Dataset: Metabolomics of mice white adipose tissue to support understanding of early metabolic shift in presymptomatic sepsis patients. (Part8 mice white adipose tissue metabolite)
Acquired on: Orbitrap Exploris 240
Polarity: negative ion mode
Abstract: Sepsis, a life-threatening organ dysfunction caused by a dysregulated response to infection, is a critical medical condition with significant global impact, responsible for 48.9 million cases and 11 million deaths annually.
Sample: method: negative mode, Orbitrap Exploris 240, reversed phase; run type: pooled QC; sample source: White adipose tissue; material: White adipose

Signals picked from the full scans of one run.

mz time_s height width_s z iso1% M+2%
295.882 515 4.8e4 46 - - -
199.887 515 4.7e4 60 - - -
240.855 515 3.2e4 5 - - -
243.890 516 2.1e5 65 - - -
159.897 516 1.4e5 57 - - -
458.001 516 8.7e4 3 - - -
242.887 516 8.4e4 33 - - -
190.934 516 6.5e4 47 - - -
222.901 516 5.9e4 4 - - -
191.932 516 5.0e4 14 - - -
355.850 516 5.0e4 29 - - -
309.857 516 4.3e4 55 - - -
517.779 516 3.8e4 14 - - -
124.891 516 3.7e4 14 - - -
579.059 516 3.6e4 5 - - -
204.974 516 3.5e4 25 - - -
279.905 516 2.0e5 62 - - -
312.851 516 9.2e4 60 - - -
195.874 516 8.6e4 51 - - -
173.909 516 7.3e4 60 - - -
327.831 516 5.6e4 72 - - -
433.128 516 5.4e4 7 - - -
283.856 516 5.2e4 57 - - -
212.921 516 4.5e4 62 - - -
309.153 516 3.8e4 11 - - -
271.874 516 3.6e4 3 - - -
239.903 517 9.2e4 86 - - -
233.155 517 6.1e4 3 - - -
339.807 517 6.0e4 57 - - -
188.888 517 3.8e4 30 - - -
117.000 517 3.3e4 6 - - -
162.983 518 9.5e4 56 - - -
466.816 518 9.4e4 41 - - -
316.801 518 7.5e4 60 - - -
88.933 518 5.1e4 51 - - -
262.858 518 3.9e4 7 - - -
656.715 518 6.8e4 47 - - -
496.790 518 4.1e4 26 - - -
136.984 518 4.0e4 54 - - -
318.891 518 3.9e4 9 - - -
488.808 518 3.7e4 11 - - -
141.936 518 3.3e4 6 - - -
174.951 518 3.3e4 26 - - -
223.901 519 1.2e5 19 - - -
310.857 519 6.4e4 33 - - -
593.796 519 4.9e4 63 - - -
126.874 519 3.7e4 54 - - -
170.910 520 7.0e4 56 - - -
589.762 520 6.5e4 66 - - -
519.778 520 5.0e4 29 - - -
624.708 520 4.5e4 11 - - -
511.828 520 4.2e4 9 - - -
538.826 520 3.6e4 17 - - -
303.913 520 1.4e5 55 - - -
497.849 520 4.4e4 9 - - -
121.923 520 4.1e4 22 - - -
403.850 520 4.0e4 20 - - -
498.785 520 3.8e4 41 - - -
347.841 520 3.6e4 34 - - -
159.009 520 3.5e4 9 - - -
372.899 520 3.3e4 11 - - -
606.788 520 3.2e4 13 - - -
142.914 521 2.0e5 68 - - -
226.892 521 1.8e5 55 - - -
252.916 521 1.4e5 57 - - -
240.872 521 1.3e5 57 - - -
420.841 521 1.2e5 70 - - -
238.937 521 1.1e5 55 - - -
163.897 521 8.9e4 35 - - -
212.911 521 8.5e4 13 - - -
125.899 521 7.4e4 64 - - -
191.860 521 6.9e4 39 - - -
193.857 521 5.8e4 32 - - -
184.856 521 4.6e4 16 - - -
507.876 521 4.0e4 24 - - -
162.934 521 3.7e4 3 - - -
398.887 521 3.6e4 6 - - -
218.868 521 3.4e4 5 - - -
129.867 522 1.5e5 61 - - -
448.132 522 9.4e4 3 - - -
458.161 522 7.3e4 3 - - -
178.911 522 5.3e4 43 - - -
489.825 522 4.6e4 71 - - -
325.907 522 3.9e4 9 - - -
616.769 522 3.7e4 9 - - -
274.960 522 3.7e4 6 - - -
452.923 522 3.6e4 13 - - -
573.789 522 3.5e4 27 - - -
102.933 522 7.8e4 5 - - -
271.893 522 7.5e4 49 - - -
754.740 522 6.5e4 3 - - -
411.881 522 6.5e4 28 - - -
98.907 522 5.9e4 41 - - -
294.880 522 4.5e4 59 - - -
426.829 522 4.0e4 5 - - -
748.724 522 3.3e4 6 - - -
474.192 522 3.2e4 12 - - -
242.944 523 1.7e5 69 - - -
223.901 523 1.0e5 5 - - -
378.918 523 9.1e4 62 - - -
440.886 523 6.4e4 65 - - -
521.774 524 1.3e5 70 - - -
310.931 524 8.3e4 62 - - -
477.778 524 3.8e4 14 - - -
146.884 524 3.7e4 5 - - -
276.896 524 3.7e4 13 - - -
357.922 524 3.5e4 13 - - -
209.834 524 9.1e4 57 - - -
219.950 524 8.7e4 30 - - -
793.691 524 3.9e4 14 - - -
288.937 525 4.0e4 11 - - -
669.750 525 3.6e4 7 - - -
511.828 526 4.0e4 3 - - -
184.890 526 3.6e4 9 - - -
218.952 526 3.5e4 10 - - -
104.929 526 3.4e4 13 - - -
99.926 526 1.0e5 26 - - -
102.934 526 9.3e4 7 - - -
412.192 526 9.2e4 3 - - -
465.787 526 5.5e4 27 - - -
121.913 526 5.0e4 51 - - -
515.823 526 3.9e4 4 - - -
290.890 526 3.9e4 3 - - -
255.929 527 1.3e5 8 - - -
392.907 527 6.1e4 16 - - -
609.251 528 2.1e5 5 - - -
624.216 528 2.1e5 5 - - -
188.941 528 1.9e5 8 - - -
527.276 528 1.9e5 5 - - -
620.223 528 1.8e5 5 1 61 -
549.202 528 1.2e5 6 - - -
300.920 528 1.1e5 7 - - -
390.906 528 1.1e5 10 - - -
692.204 528 1.1e5 5 - - -
569.306 528 9.8e4 4 - - -
647.132 528 9.1e4 5 - - -
705.170 528 5.8e4 5 - - -
703.166 528 1.8e5 5 - - -
945.523 528 1.6e5 4 - - -
157.931 528 1.4e5 7 - - -
530.205 528 1.3e5 3 - - -
669.161 528 1.2e5 3 - - -
293.179 528 1.1e5 5 - - -
509.205 528 1.1e5 3 - - -
551.198 528 1.1e5 4 - - -
555.196 528 1.0e5 4 - - -
611.155 528 1.0e5 5 - - -
248.922 528 9.4e4 5 - - -
326.188 528 8.0e4 7 - - -
353.200 528 8.0e4 4 - - -
495.267 528 7.4e4 4 - - -
574.225 528 7.3e4 5 - - -
189.940 528 7.1e4 5 - - -
344.864 528 5.7e4 7 - - -
562.181 528 4.7e4 4 - - -
709.467 529 2.1e5 3 - - -
203.087 529 2.1e5 4 - - -
677.461 529 2.0e5 3 - - -
469.264 529 1.8e5 4 1 41 -
710.469 529 1.6e5 3 - - -
494.228 529 1.6e5 3 - - -
229.937 529 1.4e5 7 - - -
715.201 529 1.4e5 5 1 47 -
572.147 529 1.1e5 5 - - -
376.891 529 1.1e5 7 - - -
102.828 529 1.1e5 3 - - -
936.518 529 1.1e5 3 - - -
509.236 529 1.0e5 4 - - -
922.547 529 1.0e5 3 - - -
185.947 529 9.6e4 7 - - -
203.074 529 9.3e4 5 - - -
93.957 529 8.5e4 3 - - -
131.944 529 8.5e4 5 - - -
574.145 529 8.4e4 4 - - -
729.183 529 8.3e4 4 - - -
126.905 529 7.9e4 4 - - -
518.310 529 7.7e4 3 - - -
737.149 529 7.5e4 4 - - -
187.098 529 7.5e4 6 - - -
656.163 529 7.1e4 5 - - -
553.212 529 7.1e4 4 - - -
239.067 529 7.0e4 8 - - -
141.936 529 7.0e4 8 - - -
186.934 529 6.9e4 5 - - -
175.942 529 5.9e4 8 - - -
455.312 529 5.6e4 4 - - -
661.160 529 5.6e4 5 - - -
615.268 530 1.9e5 6 - - -
565.239 530 1.8e5 5 - - -
560.183 530 1.7e5 5 - - -
113.989 530 1.4e5 7 - - -
647.206 530 1.3e5 5 - - -
561.232 530 1.2e5 5 - - -
555.240 530 1.1e5 4 - - -
687.194 530 1.0e5 5 - - -
727.150 530 8.8e4 5 - - -
217.952 530 8.1e4 8 - - -
396.146 530 7.6e4 5 - - -
559.176 530 2.0e5 6 - - -
393.250 530 1.2e5 3 - - -
